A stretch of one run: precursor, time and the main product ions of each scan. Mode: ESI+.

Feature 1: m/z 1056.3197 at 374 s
# m/z	Int.
327.0851	5
346.0313	13
347.0364	4
348.0289	11
383.0134	6
385.0115	5
454.0939	6
456.0841	8
457.0876	3
510.1538	59
511.1580	13
512.1488	52
513.1544	13
514.1494	13
528.1619	100
529.1663	35
530.1602	89
531.1609	22
532.1576	21
533.1553	4

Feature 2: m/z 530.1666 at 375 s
# m/z	Int.
276.0943	13
277.0995	5
278.1093	6
291.1049	4
310.0554	3
311.0616	3
312.0696	5
313.0751	5
327.0821	14
328.0845	4
329.0795	4
340.0894	5
346.0319	39
347.0360	11
348.0325	26
349.0356	7
350.0403	8
383.0157	8
385.0135	8
454.0898	13
455.0923	4
456.0869	12
457.0894	3
458.0845	4
468.1047	3
510.1528	77
511.1562	25
512.1503	72
513.1532	24
514.1476	22
515.1506	6
528.1635	100
530.1609	97

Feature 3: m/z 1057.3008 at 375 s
# m/z	Int.
327.0841	3
346.0329	12
347.0344	4
348.0286	5
383.0149	3
385.0145	5
454.0853	5
455.0910	4
456.0852	7
510.1525	43
511.1584	16
512.1501	42
513.1552	14
514.1482	9
515.1555	4
528.1635	100
529.1679	28
530.1613	89
531.1616	27
532.1611	23
533.1608	4

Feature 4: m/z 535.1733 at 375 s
# m/z	Int.
276.0944	10
277.0988	5
278.1073	4
314.0706	3
315.0736	4
329.0787	9
342.0893	3
348.0295	27
349.0327	11
350.0308	22
351.0337	7
352.0414	7
387.0120	11
458.0851	17
459.0881	7
472.1001	4
514.1487	100
515.1497	44
516.1470	19
517.1461	5
532.1599	83
533.1611	47

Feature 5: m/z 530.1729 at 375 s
# m/z	Int.
276.0940	13
277.0992	5
278.1086	7
291.1045	4
310.0558	4
311.0616	4
312.0694	6
313.0753	5
327.0813	13
328.0829	3
329.0790	4
340.0895	5
346.0318	39
347.0351	11
348.0322	27
349.0347	7
350.0396	8
383.0154	9
385.0128	8
454.0896	12
455.0905	4
456.0863	12
457.0893	3
458.0845	3
510.1521	76
511.1559	25
512.1495	72
513.1526	23
514.1476	22
515.1503	5
528.1628	100

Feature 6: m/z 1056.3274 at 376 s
# m/z	Int.
346.0330	12
348.0362	6
383.0152	5
385.0146	3
454.0898	4
455.0881	3
456.0871	10
510.1536	46
511.1553	15
512.1501	44
513.1551	11
514.1486	11
515.1527	4
528.1631	100
529.1665	31
530.1616	81
531.1621	26
532.1578	19
533.1603	5

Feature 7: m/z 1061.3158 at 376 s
# m/z	Int.
346.0336	8
348.0316	6
385.0080	4
454.0870	3
456.0847	6
510.1534	19
511.1583	8
512.1500	41
513.1530	15
514.1460	13
515.1498	5
528.1622	48
529.1687	22
530.1604	100
531.1639	34
532.1598	35
533.1609	11
534.1576	7

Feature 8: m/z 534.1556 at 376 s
# m/z	Int.
276.0927	4
277.0984	4
278.1072	3
329.0786	4
347.0354	4
348.0290	16
349.0326	11
350.0314	10
351.0376	3
386.0166	3
387.0093	5
457.0895	6
458.0847	9
513.1525	39
514.1470	58
515.1496	19
516.1461	7
531.1630	54
532.1577	100
534.1565	13

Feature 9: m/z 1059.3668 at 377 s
# m/z	Int.
346.0323	9
348.0326	10
383.0162	4
385.0071	3
454.0898	5
456.0855	7
457.0860	3
468.1028	3
510.1522	42
511.1567	14
512.1494	42
513.1529	16
514.1453	15
515.1475	3
528.1619	81
529.1662	34
530.1607	100
531.1635	31
532.1559	30
533.1586	9
534.1613	3

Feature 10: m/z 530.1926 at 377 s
# m/z	Int.
276.0938	12
277.0994	5
278.1097	6
291.1052	3
310.0555	3
312.0687	5
313.0757	5
327.0813	12
328.0836	3
329.0786	4
340.0893	4
346.0316	36
347.0351	11
348.0323	25
349.0360	6
350.0412	7
383.0156	8
385.0134	8
454.0897	11
455.0901	4
456.0875	11
457.0893	3
458.0847	3
510.1523	72
511.1558	23
512.1497	66
513.1524	22
514.1473	20
515.1503	5
528.1631	100

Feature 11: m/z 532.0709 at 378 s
# m/z	Int.
276.0938	11
277.0989	5
278.1086	5
291.1052	3
312.0669	4
313.0749	4
327.0815	8
328.0831	4
329.0794	5
346.0315	15
347.0346	11
348.0305	30
349.0351	10
350.0398	10
385.0133	10
387.0102	3
455.0912	4
456.0870	16
457.0900	4
458.0840	5
470.1019	4
511.1560	24
512.1501	92
513.1526	31
514.1478	30
515.1499	9
516.1461	4
529.1666	23
530.1606	100

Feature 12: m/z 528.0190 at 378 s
# m/z	Int.
130.1591	4
276.0942	15
277.0994	7
278.1089	8
291.1049	5
292.1113	3
310.0552	4
311.0621	4
312.0690	7
313.0770	7
327.0815	18
328.0838	4
329.0792	4
340.0896	6
346.0321	52
347.0354	16
348.0332	32
349.0381	7
350.0423	8
374.0506	3
376.0603	4
383.0158	12
383.1447	3
385.0138	10
454.0899	17
455.0903	5
456.0873	16
457.0919	4
468.1066	4
470.1027	3
510.1531	100
511.1564	34
512.1500	93
513.1530	21
514.1478	14

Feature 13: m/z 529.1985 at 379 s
# m/z	Int.
130.1592	3
276.0942	16
277.0992	7
278.1092	8
291.1058	5
310.0552	4
311.0614	4
312.0686	7
313.0765	7
327.0822	18
328.0835	5
329.0788	5
340.0893	6
341.0945	3
346.0319	55
347.0357	15
348.0328	35
349.0366	9
350.0412	10
374.0505	4
376.0579	3
383.0159	12
385.0138	10
454.0897	19
455.0914	5
456.0875	17
457.0898	4
458.0838	5
468.1045	4
470.1025	4
510.1528	100
511.1561	29
512.1501	93
513.1536	27
514.1480	23
515.1506	4

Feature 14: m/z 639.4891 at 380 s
# m/z	Int.
160.9933	4
200.1030	4
202.1125	4
210.1269	4
217.1207	4
272.0496	4
276.9437	4
309.9520	4
317.9589	4
321.2111	26
322.2164	5
323.2043	4
323.2522	4
339.1683	4
339.2202	83
339.3013	4
340.2203	9
341.3095	10
355.2103	6
357.2322	100
358.2334	24
362.2360	10
367.7603	4
374.2348	5
375.2423	51
376.2452	18
377.2430	7
422.3340	4
466.2382	5
518.7987	4
564.5710	7
581.0200	4
607.6933	5
622.3694	5
627.7730	6
639.4858	81

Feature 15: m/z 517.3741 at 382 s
# m/z	Int.
87.0440	7
119.0886	7
140.9829	4
146.0813	5
166.0638	6
176.9895	5
184.0722	6
209.8704	11
210.9703	5
241.9011	7
268.9890	5
272.2307	8
282.8960	5
301.0009	5
314.2734	5
321.2122	7
330.0300	3
334.9510	3
339.8110	4
340.8587	5
350.0484	4
358.2994	9
390.9218	4
408.0135	4
409.0297	4
417.1835	3
419.1293	5
468.9362	4
474.7607	6
478.3475	5
484.4969	4
493.2485	5
494.2026	5
504.2760	4
515.3795	7
517.3716	100

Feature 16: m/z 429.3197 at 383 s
# m/z	Int.
154.0198	7
186.8983	5
211.1939	5
290.9778	5
324.0283	5
352.0416	6
357.2325	6
358.1770	9
368.8539	5
382.8747	13
383.3159	5
385.2404	7
391.2216	6
397.0480	5
411.2223	5
413.1474	9
427.2134	5
429.3190	100

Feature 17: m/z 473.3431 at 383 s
# m/z	Int.
95.0859	6
200.9405	7
249.9463	7
262.0513	6
270.0440	7
272.9602	6
306.9259	7
327.1746	6
332.8808	9
364.9034	7
370.9919	8
373.2190	7
390.0628	9
390.1990	5
408.9414	7
410.2051	11
436.0170	12
442.2827	12
467.1164	9
473.3474	100

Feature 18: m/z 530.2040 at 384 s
# m/z	Int.
130.1591	4
276.0941	16
277.0992	7
278.1091	7
291.1058	4
310.0552	4
311.0619	4
312.0684	7
313.0768	7
327.0812	17
328.0829	4
329.0797	5
340.0887	5
346.0318	48
347.0357	14
348.0320	35
349.0343	9
350.0395	10
376.0575	3
383.0156	11
385.0132	10
454.0898	16
455.0905	5
456.0863	16
457.0890	4
458.0860	5
468.1048	4
470.1037	3
510.1523	89
511.1556	30
512.1499	85
513.1527	27
514.1479	28
515.1516	6
528.1626	100

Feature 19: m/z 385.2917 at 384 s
# m/z	Int.
97.0991	6
115.0600	6
134.8992	8
160.0165	9
205.1974	6
223.9604	7
231.0159	12
233.0990	8
242.8772	8
246.2383	5
257.2270	9
259.0336	10
303.1987	9
313.2090	11
339.2220	5
341.9652	6
353.0112	9
357.1168	5
365.9136	11
381.1214	15
383.2879	6
385.2936	100

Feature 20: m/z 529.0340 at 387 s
# m/z	Int.
130.1591	3
276.0944	17
277.0989	6
278.1090	8
291.1040	5
310.0544	5
311.0621	4
312.0693	8
313.0767	7
327.0813	17
328.0828	4
329.0781	6
340.0894	6
346.0317	53
347.0355	15
348.0327	34
349.0348	8
350.0422	10
374.0511	4
376.0620	3
383.0159	13
384.0185	3
385.0132	11
454.0900	17
455.0897	5
456.0869	16
457.0900	5
458.0850	4
468.1062	4
470.1028	4
510.1527	100
511.1558	31
512.1501	99
513.1526	29
514.1472	24
515.1490	4

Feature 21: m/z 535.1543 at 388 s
# m/z	Int.
276.0943	11
277.0986	5
278.1067	5
291.1030	4
314.0663	5
315.0737	5
327.0806	5
329.0772	9
342.0887	4
348.0297	29
349.0310	11
350.0296	27
351.0322	7
352.0410	8
387.0102	14
458.0835	18
459.0862	7
460.0874	3
472.0979	6
514.1478	100
515.1496	47
516.1478	21
517.1462	5
532.1580	96
533.1602	56
535.1588	6

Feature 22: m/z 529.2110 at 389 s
# m/z	Int.
276.0943	15
277.0999	6
278.1088	7
291.1048	4
310.0561	4
311.0614	4
312.0694	7
313.0762	5
327.0818	17
328.0845	4
329.0790	5
340.0894	5
346.0320	50
347.0360	12
348.0330	33
349.0356	7
350.0411	10
374.0507	3
376.0587	3
383.0166	12
383.1439	4
385.0133	10
387.0105	3
454.0900	18
455.0920	6
456.0873	16
457.0885	4
458.0863	4
468.1058	4
470.1041	4
510.1527	100
511.1556	31
512.1495	93
513.1528	27
514.1481	25
515.1494	4

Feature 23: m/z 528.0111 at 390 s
# m/z	Int.
130.1589	4
276.0938	14
277.0993	5
278.1090	7
291.1049	5
310.0547	4
311.0611	4
312.0698	7
313.0768	6
327.0815	16
328.0841	4
329.0781	4
340.0890	6
341.0954	3
346.0318	51
347.0357	14
348.0330	31
349.0349	8
350.0425	9
374.0508	3
376.0613	4
383.0159	12
383.1445	3
385.0140	11
454.0897	16
455.0914	6
456.0877	15
457.0892	4
468.1058	4
470.1034	5
510.1525	100
511.1561	31
512.1499	91
513.1528	20
514.1477	15

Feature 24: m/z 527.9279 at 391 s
# m/z	Int.
276.0944	17
277.0993	6
278.1097	7
291.1049	5
310.0554	5
311.0607	5
312.0696	7
313.0766	6
327.0821	18
328.0836	4
329.0790	5
340.0898	6
346.0323	53
347.0358	14
348.0331	32
349.0379	8
350.0428	9
374.0512	4
376.0599	3
383.0158	12
385.0145	10
454.0899	17
455.0917	5
456.0868	15
457.0887	4
468.1035	4
470.1024	4
510.1526	100
511.1561	32
512.1498	95
513.1525	21
514.1481	15

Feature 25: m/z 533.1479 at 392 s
# m/z	Int.
276.0943	8
277.0982	4
278.1093	4
327.0809	6
329.0796	6
346.0315	10
347.0360	4
348.0303	28
349.0341	9
350.0391	10
385.0136	8
387.0110	3
456.0866	14
457.0897	4
458.0848	6
512.1501	73
513.1536	33
514.1481	36
515.1498	9
516.1472	4
530.1607	100
531.1635	54

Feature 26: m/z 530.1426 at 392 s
# m/z	Int.
130.1591	3
276.0940	15
277.0999	6
278.1090	7
291.1050	4
310.0549	4
311.0625	3
312.0696	7
313.0765	6
327.0814	15
328.0840	4
329.0789	6
340.0902	6
346.0319	48
347.0360	14
348.0322	33
349.0357	8
350.0403	10
383.0154	11
385.0141	11
454.0895	15
455.0910	5
456.0873	15
457.0902	4
458.0837	5
468.1050	3
470.1025	3
510.1530	91
511.1563	30
512.1502	87
513.1532	27
514.1486	28
515.1497	6
528.1635	100

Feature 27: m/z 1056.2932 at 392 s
# m/z	Int.
327.0836	4
346.0352	7
347.0398	5
348.0382	5
385.0160	4
454.0928	7
456.0874	7
510.1513	40
511.1557	18
512.1520	39
513.1551	11
514.1478	11
528.0847	4
528.1627	100
529.1632	36
530.1607	96
531.1677	19
532.1570	19
533.1638	3

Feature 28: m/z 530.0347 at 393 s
# m/z	Int.
130.1598	4
276.0942	14
277.0994	6
278.1081	7
291.1055	4
310.0550	3
311.0620	4
312.0686	7
313.0766	5
327.0813	14
328.0844	4
329.0789	5
340.0901	5
346.0318	43
347.0360	13
348.0328	30
349.0351	8
350.0405	9
376.0587	3
383.0159	9
383.1427	3
385.0137	9
454.0904	14
455.0912	4
456.0876	13
457.0912	3
458.0846	4
468.1067	4
510.1526	82
511.1554	28
512.1500	78
513.1537	25
514.1476	26
515.1498	6
528.1629	100

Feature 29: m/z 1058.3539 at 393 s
# m/z	Int.
346.0313	11
348.0336	8
383.0106	4
454.0896	7
456.0918	7
510.1517	33
511.1577	11
512.1497	41
513.1531	8
514.1463	16
515.1525	3
528.1633	100
529.1647	30
530.1603	93
531.1634	31
532.1593	25
534.1561	4

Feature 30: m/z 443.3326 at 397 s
# m/z	Int.
86.0957	9
130.0501	7
149.0573	8
191.1860	7
194.9494	7
203.0361	6
213.9526	8
228.9104	6
242.9865	8
315.2273	8
328.9435	7
333.3158	8
347.0564	9
360.0258	5
360.1039	9
378.9008	6
379.9079	12
397.7285	7
399.7664	5
401.1987	8
401.7865	11
415.9331	5
419.1746	7
420.0266	6
424.0567	9
427.0746	6
433.1871	15
443.3363	100

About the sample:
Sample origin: Homo sapiens
Acquired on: impact
Time: day 12
Clinical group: healthy
Extract: ethanol-water (9:1)
Material: feces
Method: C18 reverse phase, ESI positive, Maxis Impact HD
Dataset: Malawi Legume Study
Repository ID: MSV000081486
